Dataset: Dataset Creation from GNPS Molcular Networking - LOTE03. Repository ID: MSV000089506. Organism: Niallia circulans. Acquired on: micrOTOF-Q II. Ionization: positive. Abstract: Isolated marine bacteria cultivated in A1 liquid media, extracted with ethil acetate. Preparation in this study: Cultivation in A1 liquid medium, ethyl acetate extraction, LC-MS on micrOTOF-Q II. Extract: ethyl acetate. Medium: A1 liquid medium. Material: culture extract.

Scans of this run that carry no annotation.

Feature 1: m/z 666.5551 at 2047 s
311.2962 100
325.3228 98
651.4709 97
663.4618 97
621.4039 85
266.1136 80
619.5574 80
664.6100 78
300.2983 74
623.4658 68
636.2148 65
361.3320 62
101.0523 60
343.2257 55
403.3063 55
506.3448 55
447.2556 54
618.4136 54
289.2316 52
313.1924 52
439.2335 52
463.2628 52
608.4436 51
145.1238 49
580.5529 49
650.5282 49
664.3931 49
283.2553 48
375.3587 46
381.4356 46
647.7416 46
663.8197 46
565.4807 42
563.3892 40
648.6492 40
102.0186 38

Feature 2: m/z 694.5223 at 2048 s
407.3008 100
349.2541 96
291.2162 81
692.5966 66
117.0881 52
350.2677 51
115.0693 46
523.3772 39
311.3126 36
389.2343 32
371.2404 31
465.3501 31
369.3747 26
300.2326 23
524.4017 22
447.2566 22
309.2415 21
563.3917 18
320.2135 17
656.4984 17
291.7916 17
677.4860 17
302.2048 16
328.7317 15
679.4778 15
599.4343 14
425.3103 14
482.3705 14
97.0627 14
370.3586 14
109.0918 13
483.3309 13
503.3493 13
556.3777 13
665.1342 13

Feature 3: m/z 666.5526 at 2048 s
664.4842 100
325.2992 55
145.1254 43
361.2888 34
117.0666 33
341.1629 32
650.5242 32
408.3186 31
367.1214 31
312.3341 27
430.3979 27
329.3580 26
663.4484 25
565.2264 25
367.3107 24
551.3165 24
664.6763 24
285.2938 23
311.2851 23
463.3818 22
597.5040 22
603.4146 22
649.5600 22
326.3274 22
397.2514 22
535.4765 21
227.8133 20
505.5337 20
573.5344 20
345.1473 20
146.1193 19
369.3603 19
447.3002 18
474.4335 18
516.3622 18
538.4213 18

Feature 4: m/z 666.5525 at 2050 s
325.3067 100
664.5864 97
290.2308 71
145.1261 57
663.4401 55
289.2373 50
649.5179 49
311.2721 45
361.3093 45
360.7216 40
433.3537 36
650.5296 36
127.1105 35
395.2025 29
272.1943 29
562.4057 29
105.0622 28
257.1900 28
427.3957 27
479.3530 27
327.3300 27
348.2966 27
362.2745 26
407.3389 25
602.5179 25
367.2683 25
107.0898 24
141.1616 24
269.2379 24
375.2703 24
382.3734 24
653.5109 24
289.0996 23
639.7957 23
101.0545 22
440.2144 22

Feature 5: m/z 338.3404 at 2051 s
338.3363 100
321.3097 68
303.2996 32
296.8557 11
100.0683 10
322.3435 8
114.0845 6
307.1821 6
320.3309 4
321.0778 4
304.2808 4
305.2180 3
336.3988 3
302.9808 3
336.7921 3

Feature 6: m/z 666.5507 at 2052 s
289.2422 100
325.3240 78
361.2934 77
649.5015 69
664.5393 65
433.3570 60
145.1227 60
623.5515 46
663.4553 38
650.5383 37
307.1033 32
290.2386 32
577.4446 30
651.5591 24
309.2131 23
271.1886 22
397.2910 22
401.2313 22
415.2542 22
493.2454 22
440.2002 21
104.1016 21
506.3870 19
586.3957 19
115.0660 19
290.3200 19
361.4420 19
401.3110 17
664.8048 17
634.5029 17
312.2884 16
391.3303 16
279.1605 16
619.5301 16
532.6196 15
611.4993 15

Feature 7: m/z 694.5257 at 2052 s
692.5908 100
291.2118 95
465.3388 90
349.2551 64
407.3022 53
369.3763 41
311.3063 38
523.3766 37
117.0847 30
270.7106 25
370.3770 23
445.2776 21
447.2843 20
95.0727 20
350.2610 20
487.3252 20
371.2301 18
309.2365 18
331.2182 17
466.3373 17
389.2448 16
329.2296 15
430.2853 15
549.9082 15
603.4282 15
482.3680 15
200.1921 15
505.3202 15
313.1794 14
408.2778 14
656.4725 14
273.1673 14
97.0568 14
378.2613 13
679.4596 13

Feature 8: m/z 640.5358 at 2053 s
285.2797 100
623.4969 60
315.2807 39
329.3029 34
431.3842 28
286.2737 27
373.3157 23
489.4051 19
330.3085 15
625.4620 15
459.2744 13
299.3160 12
623.7217 12
624.5018 12
290.3083 11
637.5234 11
131.1046 11
510.4372 10
459.4071 9
482.3615 9
341.2047 9
387.2490 9
392.3342 9
356.2607 8
235.1657 8
275.2651 7
432.3644 7
638.6411 7
331.2581 7
297.3642 7
327.2056 7
347.1915 7
371.2476 7
552.4587 7
284.7882 7
407.2887 7

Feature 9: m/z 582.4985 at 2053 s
582.4971 100
329.2950 26
286.2799 14
417.3421 13
371.2265 12
580.5836 12
376.3055 8
283.2606 7
325.3246 7
285.3022 7
299.2534 6
488.4283 6
355.3513 5
555.5367 5
540.5151 5
435.3301 5
580.8229 5
311.2795 5
329.0963 4
331.2517 4
579.3849 4
257.2522 4
326.3010 4
417.2303 4
541.3582 4
328.6740 4
328.9635 3
332.9406 3
539.4308 3
296.2611 2
325.0428 2
562.8392 1
579.7740 1

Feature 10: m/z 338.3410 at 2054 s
338.3451 100
303.3073 39
321.3152 39
95.0800 9
322.3280 8
91.0434 7
100.0695 6
107.0831 5
282.2743 5
111.0702 5
320.3473 5
304.3322 3
93.0682 3
336.3029 3
97.0943 3
298.3451 3
123.1303 3
336.7496 3
261.2560 2
266.2902 2
296.2978 2
325.0805 2
105.0640 2
302.8411 2
125.0862 2
109.1039 2
276.2643 2
303.8487 2
265.2722 2
330.9941 2
111.1338 1
147.9966 1
305.0553 1
324.2439 1
323.2058 1
306.2357 1

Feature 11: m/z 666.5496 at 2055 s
664.5829 100
664.5095 83
289.2375 77
666.5497 72
324.2552 67
311.3285 62
427.4014 40
357.3438 39
409.3236 37
663.4835 37
595.5128 36
145.1136 35
603.4064 35
361.3144 34
373.2471 33
650.5750 33
424.3413 32
101.0701 31
278.1940 31
88.9838 30
631.4958 29
636.3728 29
433.3540 28
591.5920 28
558.3926 26
301.1408 25
497.3008 23
664.1525 23
616.4654 22
456.3427 21
496.2198 21
313.1920 20
325.3254 19
525.3712 19
371.3331 18
649.6058 18

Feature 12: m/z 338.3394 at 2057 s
338.3384 100
303.3005 34
321.3168 30
322.3129 11
97.0586 9
95.0776 7
304.3165 6
111.0953 4
125.1417 3
282.2735 3
114.0816 3
251.2244 3
109.1033 3
297.2919 3
323.3134 2
268.2373 2
296.3096 2
128.0999 2
139.1136 2
304.0945 2
310.1638 2
321.0201 2
181.1899 2
254.2557 2
279.2943 2
283.3152 2
302.7693 2
107.0850 1
305.3058 1
304.1898 1
321.7346 1
321.8706 1
301.8750 1
303.1826 1

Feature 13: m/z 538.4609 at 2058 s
315.2914 100
373.3236 71
325.2990 65
327.2096 55
282.2295 53
536.5120 51
131.0761 46
410.3037 39
300.2603 36
391.3576 34
387.2759 34
316.2910 33
327.3398 31
535.5170 31
336.2903 30
269.2409 29
317.3508 29
523.4718 29
373.1709 25
326.2925 24
524.3978 23
364.2743 21
313.7366 20
283.1728 19
536.3141 19
298.3452 18
443.2753 18
507.3403 17
495.4120 16
396.4285 15
384.9515 12
285.2884 11
410.1653 11
305.0547 9
325.8158 8
378.0182 8

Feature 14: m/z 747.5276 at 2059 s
747.5306 100
333.7699 88
745.5611 79
399.3911 68
385.3538 60
744.6011 48
343.7752 44
353.2019 42
354.2053 42
356.8016 42
467.3524 39
311.3557 38
307.2171 36
369.3784 36
399.8287 36
131.0630 35
403.3841 33
447.3963 33
549.3228 33
309.1617 32
720.4590 32
334.9741 32
599.4324 32
333.1533 30
341.4032 30
727.5383 29
101.0642 28
400.3943 28
581.4251 28
127.1364 27
332.2703 27
745.1888 27
476.3053 26
670.4565 25
452.2689 25
457.4452 25

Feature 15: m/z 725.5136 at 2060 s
385.3566 100
133.0823 84
331.7311 82
421.2555 77
312.2777 74
329.2009 74
369.3783 74
723.4503 73
389.2400 67
328.1788 66
283.2702 64
552.2892 64
415.2766 63
334.1869 60
269.7061 59
351.1667 59
466.3580 59
662.3986 58
111.1034 56
301.2012 56
319.2276 56
362.2395 56
597.7392 56
92.0462 55
300.2193 55
688.7101 55
343.3464 53
341.3282 52
482.3539 52
573.3792 52
706.5103 52
97.0599 51
393.2690 51
551.5406 49
301.2724 48
407.3514 48

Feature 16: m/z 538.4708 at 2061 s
536.5114 100
327.1989 84
315.2866 82
285.2950 58
329.3184 40
286.2718 39
316.2952 33
521.4454 29
257.2507 28
281.1898 26
272.3214 25
371.3533 23
155.1831 21
338.3626 21
374.3874 21
518.5002 21
477.8188 20
97.0070 19
265.1262 19
388.3307 19
391.3272 19
389.3414 18
269.2391 18
382.2780 18
426.2969 18
434.3857 18
325.7032 16
287.2867 16
500.3915 16
433.7846 14
535.3984 14
131.0961 14
325.3082 14
354.2378 14
285.1283 13
331.3059 13

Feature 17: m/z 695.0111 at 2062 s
692.5930 100
117.0915 84
311.3137 76
349.2643 73
465.3377 54
291.2102 51
407.2969 45
369.3706 29
318.1018 25
523.3800 23
599.4354 22
370.3745 21
679.4913 21
677.6204 18
540.3882 17
482.3398 17
353.7292 16
616.4283 15
447.3077 15
581.4237 14
331.2155 13
661.4167 13
290.2364 13
327.7726 13
347.2683 13
467.3338 13
371.2361 13

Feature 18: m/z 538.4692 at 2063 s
285.2714 100
315.2878 59
327.2040 48
536.5983 43
337.6706 25
373.3544 24
111.1423 20
303.3261 18
522.4804 18
536.4455 18
507.4831 18
293.1993 16
254.2482 15
329.3086 15
286.2845 15
433.3362 14
432.3676 14
311.2902 14
524.4257 14
323.0978 13
431.4153 13
518.8301 13
363.7983 13
283.1701 12
398.2802 12
283.2644 12
411.3344 12
371.2089 12
535.5731 12
493.4284 11
285.1739 10
299.1774 10
370.3348 10
523.4392 10
286.0703 9
316.7672 9

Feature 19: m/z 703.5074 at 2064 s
369.3842 100
385.3712 92
529.3174 71
685.5001 68
386.3521 66
341.3191 65
311.3547 64
378.3014 56
563.5165 56
465.3446 54
397.2465 50
503.3428 49
355.7874 48
349.2513 47
297.3172 46
287.1546 45
319.2531 45
117.0846 40
701.5358 40
459.2784 39
405.2696 38
329.1661 36
427.3932 36
536.4620 36
342.3497 35
504.2975 32
101.0541 32
291.2010 32
270.2056 31
380.7343 31
598.4166 31
441.3371 29
505.3517 29
282.1906 29
466.3480 29
545.5407 29

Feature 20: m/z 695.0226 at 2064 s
692.5983 100
291.2131 95
349.2614 86
407.3026 83
311.3077 46
603.4214 34
389.2348 31
581.3877 31
369.3745 30
563.3643 27
313.1959 26
331.2078 26
465.3517 26
283.2428 26
466.3642 24
523.3672 24
309.2721 24
482.3582 24
312.3047 21
387.2701 20
558.3889 20
657.0001 20
115.0747 19
428.4162 19
117.0838 18
303.1737 18
273.2282 18
487.3209 17
300.2468 17
679.4485 17
447.2914 17
545.3625 16

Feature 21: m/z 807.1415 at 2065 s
341.3279 100
342.3477 53
369.3708 44
327.2671 31
399.3730 27
401.3879 27
312.2546 22
426.3680 21
427.4236 19
116.0751 19
311.3311 19
384.2293 17
719.5007 16
298.7300 15
511.4135 15
543.3040 15
313.3124 14
545.3760 14
283.2891 14
349.2708 14
597.4689 14
797.6537 13
595.5205 13
570.5810 13
371.2339 12
466.5462 12
608.7324 12
370.3762 12
424.3600 11
603.3629 11
349.3441 10
599.4539 10
735.7122 10
482.3596 10
483.3214 10

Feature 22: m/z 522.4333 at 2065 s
520.4832 100
327.1942 34
287.1612 24
478.4178 21
95.0436 20
259.2005 20
410.3876 19
307.1830 19
298.2370 18
365.2234 17
436.3857 17
426.2851 16
464.4420 16
298.3382 16
505.4480 16
270.1057 15
291.2039 15
357.2070 14
486.4110 14
507.3918 14
518.4485 14
489.4439 12
477.3716 12
503.4436 11
316.7608 9
409.3842 8
497.4426 8
306.9188 6
520.7336 5
294.7159 4
265.9578 3
519.8934 3

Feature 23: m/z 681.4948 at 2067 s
679.5309 100
678.4738 76
385.3739 74
341.3355 66
533.4231 65
297.3138 60
326.2162 59
327.2050 59
667.5268 59
387.3566 54
296.2026 52
546.3718 51
493.3982 50
133.0808 45
351.2426 43
339.7022 42
421.2157 42
311.1841 41
115.0781 40
439.1749 40
648.6246 39
177.1636 38
269.2590 36
315.1712 36
375.3487 36
461.4091 36
623.5379 36
380.2222 35
579.4794 35
331.1494 34
298.1350 33
313.3238 33
400.3294 33
473.4279 33
283.2973 32
664.5498 32

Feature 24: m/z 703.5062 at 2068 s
369.3665 100
311.3385 78
503.2875 75
701.5237 62
371.2144 57
685.4777 53
353.2188 50
397.2413 45
341.3479 43
427.3738 39
430.2536 39
303.6704 38
543.4620 34
312.7198 34
358.2891 34
272.1751 31
370.3739 31
696.0394 31
333.1796 30
299.1926 29
429.2309 28
117.0941 27
265.1805 27
697.7501 27
278.2383 27
327.9735 27
351.2207 27
470.4283 27
472.2796 27
483.3755 27
101.0610 26
287.1730 26
336.3089 26
299.3056 25
350.7619 25
118.0816 25

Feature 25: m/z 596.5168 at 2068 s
329.3061 100
579.4803 32
596.5194 28
330.3001 23
285.2693 21
580.4670 14
347.3081 12
299.3152 12
286.2694 11
387.3378 11
594.5614 10
445.3956 10
415.2671 9
271.2549 7
535.4559 6
403.2327 6
553.3932 6
564.4557 5
337.3028 5
290.2781 5
331.2961 5
371.1989 5
344.3181 5
554.2742 5
97.0801 5
117.0696 5
293.2834 5
411.1545 5
300.3155 4
287.2947 4
388.1010 4
405.3813 4
544.4744 4
552.5386 4
593.5931 4
387.0839 4

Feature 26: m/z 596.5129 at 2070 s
329.3014 100
579.4792 63
596.5175 44
299.2921 28
285.2766 23
330.3159 21
387.3444 19
272.2586 17
580.4985 16
271.2574 14
343.3220 14
594.5601 12
331.3073 11
348.3081 10
593.5448 10
581.4760 9
241.2565 8
529.5211 7
344.2977 6
430.2320 6
293.2770 6
415.2819 6
404.2495 6
113.0438 6
559.5226 6
578.4399 6
216.9253 6
300.3525 6
345.2869 6
463.3650 6
473.4253 6
560.5327 6
270.2650 5
298.3449 5
329.0184 5
431.2721 5

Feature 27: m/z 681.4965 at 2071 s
341.3318 100
385.3701 58
297.3149 42
358.7655 33
265.2172 32
678.5225 30
427.4023 27
283.3074 25
271.7074 23
460.2890 23
679.5294 23
297.1623 23
403.3548 22
376.3989 21
123.1144 21
257.2022 21
130.0475 20
607.3805 20
661.4083 20
276.1617 19
356.7865 19
378.2939 19
628.5258 19
667.5394 19
397.2293 18
483.3982 18
311.3021 18
333.1774 18
340.3409 18
141.1644 17
358.3412 17
133.0801 16
308.1747 16
422.3143 16
573.2964 16
649.5167 16

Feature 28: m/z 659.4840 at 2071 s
657.5286 100
459.2705 63
341.3311 59
641.4777 55
353.2136 44
342.3296 38
385.3718 33
520.3343 33
325.2581 32
608.3713 30
327.1914 29
443.3094 28
481.7828 28
378.2143 27
629.4322 27
375.1913 26
372.2330 26
653.9659 26
395.3419 25
567.2856 25
399.3690 25
503.3354 24
345.0190 23
438.2473 23
584.5540 23
491.4293 22
523.4530 22
471.3263 21
298.2765 21
310.1836 21
560.3642 21
577.4585 21
297.3127 20
458.3748 20
656.5086 20
111.0163 19

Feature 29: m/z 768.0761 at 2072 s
291.2196 100
311.3100 60
370.3850 44
117.0851 38
349.2575 31
475.4340 28
765.5204 26
412.2561 25
532.3707 25
545.3552 25
283.2930 24
271.1955 24
289.1646 24
425.3072 22
292.2101 21
383.3957 21
489.3758 21
118.0866 21
622.4083 21
732.5773 21
299.7955 20
402.2990 20
350.2692 20
726.6014 20
735.5046 20
764.6588 20
369.3871 19
367.2568 19
424.2954 19
448.3032 19
485.4565 19
543.5257 19
561.3585 19
565.3807 19
181.0327 18
325.9339 18

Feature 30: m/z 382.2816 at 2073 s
382.2767 100
126.0320 14
105.0674 8
99.0203 5
364.2982 3
321.7370 3
354.0648 3
128.0287 3
380.2292 2
380.3416 2
379.2204 2
341.1031 1
128.0944 1
102.0880 1
284.1000 1
380.0596 1
367.8781 1

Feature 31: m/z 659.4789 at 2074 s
657.4625 100
341.3386 65
459.2791 65
385.3453 45
309.1699 41
276.1596 35
371.2047 33
297.3028 28
315.2816 26
587.3884 26
109.1167 26
441.2798 25
491.4248 25
397.2320 25
641.4838 25
342.3463 24
314.3193 24
461.2790 23
398.2657 23
590.3928 22
281.2368 21
652.4357 21
125.1400 20
295.6854 20
355.9024 20
311.2983 20
504.2970 19
299.1415 19
384.2527 19
415.2510 19
252.1512 18
372.3369 18
466.3426 18
521.5168 18
561.4857 18
447.2918 17

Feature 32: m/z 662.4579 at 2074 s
662.4635 100
341.3349 67
659.4786 58
333.1858 57
283.2956 54
133.0890 52
101.0625 49
386.3585 49
270.7097 43
274.1671 43
660.4886 43
421.2325 42
439.2613 42
657.3751 42
443.3194 40
316.2080 37
644.5010 37
652.9956 37
89.0542 35
455.3218 35
517.4617 35
297.2685 34
285.2122 33
395.3852 33
254.1446 32
311.3245 32
125.1247 31
266.1659 31
583.4785 31
298.1688 29
309.1788 29
507.3071 29
317.2459 28
342.3410 28
408.2983 28
466.2640 28

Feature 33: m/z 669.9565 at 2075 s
325.3078 100
326.3128 47
297.3021 38
667.4847 38
273.1852 31
575.4796 30
407.1539 29
302.1899 28
651.5084 28
393.2552 26
285.1440 26
347.1409 25
459.2643 25
299.2700 24
307.2698 24
491.4826 24
341.3478 24
404.2533 24
505.4667 24
309.1729 22
103.0644 21
416.3156 21
662.9574 21
359.2148 20
436.3667 20
332.2096 19
612.3048 19
641.3982 19
424.3315 18
467.5213 18
479.3499 18
311.3235 17
397.2804 17
429.3674 16
429.2498 16
477.2352 16

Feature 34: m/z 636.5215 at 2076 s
355.2646 100
373.2743 31
356.2643 30
636.5251 11
374.2585 6
357.2758 5
337.2545 5
634.4447 4
583.4733 3
99.0336 3
375.2676 3
341.3394 2
297.3080 2
355.8124 2
620.5557 2
299.2026 2

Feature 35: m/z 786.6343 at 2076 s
786.6283 100
769.5766 19
103.0382 10
407.2897 10
771.6022 10
115.0690 10
287.2503 10
291.2657 8
308.3489 8
274.1448 8
288.2525 8
302.7652 8
365.2341 7
403.3215 7
770.5449 7
425.3436 7
414.3993 7
349.3026 6
369.3626 6
363.3251 6
479.3747 6
457.4512 5
495.3551 5
270.7017 5
370.3796 5
381.3117 5
616.4297 5
388.3871 5
723.5143 5
341.3264 5
342.3436 5
556.4045 5
650.5940 5
669.3124 5
778.5502 5
540.4259 4

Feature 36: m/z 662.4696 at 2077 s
341.3255 100
529.3604 64
283.3115 62
385.3569 60
407.3156 56
659.4921 56
311.3415 55
309.1925 53
660.6007 53
254.1415 50
399.4017 50
403.3022 44
416.3240 44
355.2725 43
441.4087 43
387.6720 41
279.1633 36
316.1425 36
358.3625 36
430.2615 36
347.1437 35
397.2573 34
419.2535 34
645.4322 34
89.0558 32
297.3113 32
605.4801 32
105.0857 31
312.2442 31
447.3961 31
460.2723 31
480.2719 31
629.5427 31
295.2179 29
363.2643 29

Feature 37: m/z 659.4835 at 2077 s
657.4586 100
385.3749 96
459.2760 92
641.4718 69
341.3486 61
342.3422 35
525.2942 29
287.1574 27
397.2458 26
531.3132 26
343.3443 25
309.1847 23
311.1855 23
656.7922 22
359.3474 21
380.7674 20
430.2933 20
639.3297 20
356.2548 19
407.2886 19
459.4214 19
485.3317 18
642.5333 18
353.0562 17
455.4608 17
524.8431 17
627.5739 17
596.4839 17
276.1426 16
354.2075 16
377.2594 16

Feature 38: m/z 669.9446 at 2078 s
369.3230 100
529.3597 78
662.9834 73
667.4236 73
667.5925 73
325.3223 70
495.3813 69
283.2337 67
651.5468 62
331.2003 61
403.2283 56
437.3104 53
419.3588 52
313.2034 49
347.2055 48
569.4759 47
370.3296 46
303.1765 44
506.4215 43
281.2634 42
309.1793 42
655.4753 42
326.3278 41
399.2375 40
454.2926 40
585.3126 40
327.3081 38
387.2299 38
563.5532 38
307.2789 36
650.5115 36
653.4360 36
399.3543 35
575.2910 35
633.5659 33
493.4588 32

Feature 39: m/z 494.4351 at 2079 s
329.3021 100
283.1749 60
492.4352 48
330.3059 31
284.3368 27
479.2613 22
292.1342 22
352.2929 22
464.4041 22
345.3347 20
448.3073 19
285.2679 18
285.7556 15
314.1798 15
433.4057 15
479.4370 15
330.7936 14
407.1588 13
388.3979 12
451.3414 12
492.1007 10
490.0435 9
454.6958 9
477.4196 9
329.7186 8
151.0244 6
492.7164 6
477.0223 5
389.3365 4

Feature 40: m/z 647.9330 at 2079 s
645.4818 100
93.0633 11
644.5995 10
568.5198 10
269.2418 9
457.4569 9
92.0528 9
585.4497 9
332.3195 9
395.3809 9
284.1717 9
397.2785 9
415.2853 9
445.1747 9
452.1801 8
503.1280 8
507.4057 8
618.7828 8
614.5840 8
99.0450 8
283.1656 8
311.3503 7
429.2737 7
478.4285 7
501.3484 7
441.3382 7
646.1398 7
340.3014 6
461.2926 6
545.3008 6
463.2823 6
536.5627 6
